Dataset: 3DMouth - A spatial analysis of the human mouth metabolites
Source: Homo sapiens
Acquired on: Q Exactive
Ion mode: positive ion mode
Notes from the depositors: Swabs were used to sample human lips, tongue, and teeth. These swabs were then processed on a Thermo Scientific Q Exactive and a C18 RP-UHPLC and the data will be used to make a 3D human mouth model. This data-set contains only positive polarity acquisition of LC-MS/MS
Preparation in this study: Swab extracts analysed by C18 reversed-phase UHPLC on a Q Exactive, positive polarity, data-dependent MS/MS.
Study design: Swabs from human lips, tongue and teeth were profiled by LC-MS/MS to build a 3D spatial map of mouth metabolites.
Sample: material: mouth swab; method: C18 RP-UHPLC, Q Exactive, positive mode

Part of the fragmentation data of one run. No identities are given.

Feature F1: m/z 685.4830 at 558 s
tall (over 40%) | 403.2299
medium (10 to 40%) | 103.0757,404.2333,685.4851
short (up to 10%) | 147.1015

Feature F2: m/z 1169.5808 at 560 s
tall (over 40%) | 1169.5778,103.0771
medium (10 to 40%) | 147.1037
short (up to 10%) | 255.2318,104.0804,309.2790,89.0613,147.0494,95.0175,133.0879,87.0457

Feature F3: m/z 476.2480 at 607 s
tall (over 40%) | 155.0702,433.2065
medium (10 to 40%) | 173.0809,434.2196,217.1105,111.0455,389.1870
short (up to 10%) | 129.0558

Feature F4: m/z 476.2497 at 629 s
tall (over 40%) | 155.0702,433.2062
medium (10 to 40%) | 173.0808,217.1104,434.2078,389.1869,111.0457
short (up to 10%) | 156.0756

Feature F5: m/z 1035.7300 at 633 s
tall (over 40%) | 1035.7308,103.0757
medium (10 to 40%) | 253.2160,309.2784,255.2316,147.1035
short (up to 10%) | 89.0611,281.2470,307.2628,133.0877,95.0174,104.0803,87.0454,147.0495,950.6368,95.0871,81.0712,225.0458

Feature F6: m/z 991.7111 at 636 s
tall (over 40%) | 103.0757,991.7050
medium (10 to 40%) | 147.1035,253.2159,309.2783
short (up to 10%) | 89.0612,255.2319,225.0463,104.0792,95.0174,147.0490,905.6012,299.0667,133.0876,87.0454

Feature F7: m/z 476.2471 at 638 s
tall (over 40%) | 155.0724,433.2064
medium (10 to 40%) | 217.1106,173.0811,434.2187,389.1880,111.0458
short (up to 10%) | 156.0757

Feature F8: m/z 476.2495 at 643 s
tall (over 40%) | 155.0723,433.2059
medium (10 to 40%) | 217.1071,173.0811,434.2183,111.0457,389.1859
short (up to 10%) | 129.0556

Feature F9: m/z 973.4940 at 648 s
tall (over 40%) | 103.0757,226.9512
medium (10 to 40%) | 147.1036,90.9781,158.9642
short (up to 10%) | 89.0610,362.9333,104.0800,430.9152,451.2587,363.2040

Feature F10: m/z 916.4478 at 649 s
tall (over 40%) | 103.0758
medium (10 to 40%) | 90.9770,226.9552,147.1034,871.4346,158.9662,901.4642
short (up to 10%) | 890.2878,883.9374,905.4702,891.0580,89.0610,902.2562,890.4616,451.2569,898.7254,875.6409,407.2300,884.2437,875.9400,890.8337,890.6597,871.7729,898.4417,870.7548,495.2801,864.2330,882.4457

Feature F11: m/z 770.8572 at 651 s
tall (over 40%) | 226.9512,158.9639
medium (10 to 40%) | 90.9771,362.9254,103.0758
short (up to 10%) | 294.9385,430.9138,226.9304

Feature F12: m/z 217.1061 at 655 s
tall (over 40%) | 153.9369,217.1091,155.0701,173.0808
medium (10 to 40%) | 111.0456,135.9282,171.9501,129.0563
short (up to 10%) | 176.9535,101.0613,83.0506,80.9485,156.0736,199.0997,117.9612,151.9427,175.1002,89.0612

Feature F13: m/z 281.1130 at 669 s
tall (over 40%) | 231.9031,259.8943,236.8823,219.0762
medium (10 to 40%) | 84.9611,208.8834,241.8876,237.0866,89.0611,234.9607,107.0718,213.8922,193.0970,249.9142,226.8937,218.8712,214.9051,102.9717
short (up to 10%) | 229.9085,113.9654,175.0525,231.8777,220.0826,254.8923,210.9024,224.8815,216.9541,276.9056

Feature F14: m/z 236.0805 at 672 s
tall (over 40%) | 213.9224,236.0803,155.0702
medium (10 to 40%) | 214.0854,163.0276,203.9382,169.9352,201.9258,183.9122,231.9335,84.9602
short (up to 10%) | 159.0673,181.0647,113.9640,219.9364,181.0405,214.9265,229.0788,111.0455,193.0999,131.9760,228.9122,119.0031,102.9717,117.9989,156.0755

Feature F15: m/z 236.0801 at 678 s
tall (over 40%) | 213.9223
medium (10 to 40%) | 236.0802,155.0724,169.9325,201.9230,203.9413,183.9147,219.9366,231.9333,84.9610,214.0888
short (up to 10%) | 163.0276,214.9238,113.9652,185.9300,226.8973,131.9756,173.0827

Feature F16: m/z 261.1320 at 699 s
tall (over 40%) | 155.0702,261.1322,237.9084
medium (10 to 40%) | 173.0809,84.9611,111.0456
short (up to 10%) | 256.8885,224.9008,255.9221,156.0750,149.0243,238.9321,256.8544,129.0561,238.8816,127.0767,83.0499,208.8861,184.9850

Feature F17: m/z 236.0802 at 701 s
tall (over 40%) | 213.9225
medium (10 to 40%) | 203.9382,201.9227,169.9328,155.0703,183.9119,231.9330,219.9364
short (up to 10%) | 214.9265,163.0276,214.0889,84.9610,185.9307,213.8933

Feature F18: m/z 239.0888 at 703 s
tall (over 40%) | 239.0927
medium (10 to 40%) | 194.9434,217.9628,89.0602,234.9043,200.9215,155.9768,84.9610,216.8938
short (up to 10%) | 218.9307,221.8959,216.9666,193.9492,229.9240,95.0867,211.9134,133.0878,193.9333,233.9261,190.9372,81.0710,203.8855,215.9233

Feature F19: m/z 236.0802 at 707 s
tall (over 40%) | 213.9225
medium (10 to 40%) | 201.9258,183.9120,203.9384,169.9328,236.0806,155.0702,231.9330
short (up to 10%) | 214.9232,163.0301,219.9332,185.9306,84.9611,214.0892

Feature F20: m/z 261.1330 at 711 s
tall (over 40%) | 155.0701,261.1359
medium (10 to 40%) | 84.9611,173.0809,237.9125,111.0453
short (up to 10%) | 255.9209,129.0557,149.0249,256.8878,256.9438,217.1104,83.0502,225.0434,256.8582

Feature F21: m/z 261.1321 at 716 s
tall (over 40%) | 155.0701,261.1360,237.9120
medium (10 to 40%) | 173.0809,84.9611,111.0454,255.9206
short (up to 10%) | 256.8877,149.0246,156.0757,256.8549,83.0505,256.9422,217.1091,205.1248,239.8881,155.9778,109.9531,238.9326,169.1046

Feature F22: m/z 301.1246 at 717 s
tall (over 40%) | 301.1251
medium (10 to 40%) | 251.8891
short (up to 10%) | 254.8516,277.8681,256.8549,84.9610,142.1674,256.8881,279.8887,249.7465,87.0448

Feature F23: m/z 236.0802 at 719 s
tall (over 40%) | 213.9224
medium (10 to 40%) | 236.0804,201.9226,183.9148,231.9329,169.9329,203.9381,155.0723,219.9332
short (up to 10%) | 214.9260,163.0276,84.9612,214.0887,173.0831,185.9298
